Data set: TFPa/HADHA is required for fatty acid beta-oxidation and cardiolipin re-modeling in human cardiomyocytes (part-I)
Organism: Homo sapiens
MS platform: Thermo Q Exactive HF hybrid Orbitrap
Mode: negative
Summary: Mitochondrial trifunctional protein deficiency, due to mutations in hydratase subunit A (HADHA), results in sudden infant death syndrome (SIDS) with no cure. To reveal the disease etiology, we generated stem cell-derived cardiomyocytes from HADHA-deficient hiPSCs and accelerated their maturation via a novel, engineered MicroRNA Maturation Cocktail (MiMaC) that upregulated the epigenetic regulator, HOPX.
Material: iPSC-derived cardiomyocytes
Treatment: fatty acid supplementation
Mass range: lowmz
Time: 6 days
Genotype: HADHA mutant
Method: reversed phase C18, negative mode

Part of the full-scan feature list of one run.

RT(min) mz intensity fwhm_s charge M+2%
7.01 160.051 1.2e5 3 - -
7.02 212.052 1.4e5 4 - -
7.03 212.127 3.0e5 2 - -
7.03 212.056 2.4e5 5 - -
7.03 212.097 1.5e5 17 - -
7.03 123.055 1.4e5 13 - -
7.04 209.004 1.3e5 12 - -
7.04 132.019 4.4e5 117 - -
7.04 313.079 3.4e5 3 - -
7.04 239.059 3.3e5 4 - -
7.04 223.028 1.3e5 2 - -
7.04 687.557 1.3e5 6 - -
7.04 136.051 1.2e5 10 - -
7.04 678.604 1.1e5 4 - -
7.05 709.520 3.3e5 5 1 -
7.05 676.599 2.6e5 5 - -
7.05 165.040 2.1e5 4 - -
7.06 212.133 8.4e5 8 - -
7.06 838.596 2.0e5 6 - -
7.06 212.925 1.7e5 3 - -
7.06 420.323 1.3e5 8 - -
7.07 691.554 2.3e5 4 1 -
7.07 683.595 1.4e5 4 - -
7.07 665.585 1.3e5 5 - -
7.07 144.056 3.0e5 108 - -
7.07 211.229 2.9e5 3 - -
7.07 139.006 2.7e5 5 - -
7.07 212.927 2.7e5 3 - -
7.08 705.570 4.8e5 5 1 -
7.08 749.573 3.8e5 5 1 -
7.08 631.564 3.1e5 5 - -
7.08 159.397 3.0e5 4 - -
7.08 162.901 2.9e5 4 - -
7.08 730.577 2.8e5 5 - -
7.08 162.905 1.7e5 4 - -
7.08 814.552 1.6e5 3 - -
7.08 159.401 1.5e5 4 - -
7.08 159.648 1.2e5 4 - -
7.08 163.152 1.2e5 4 - -
7.09 677.601 1.5e5 4 - -
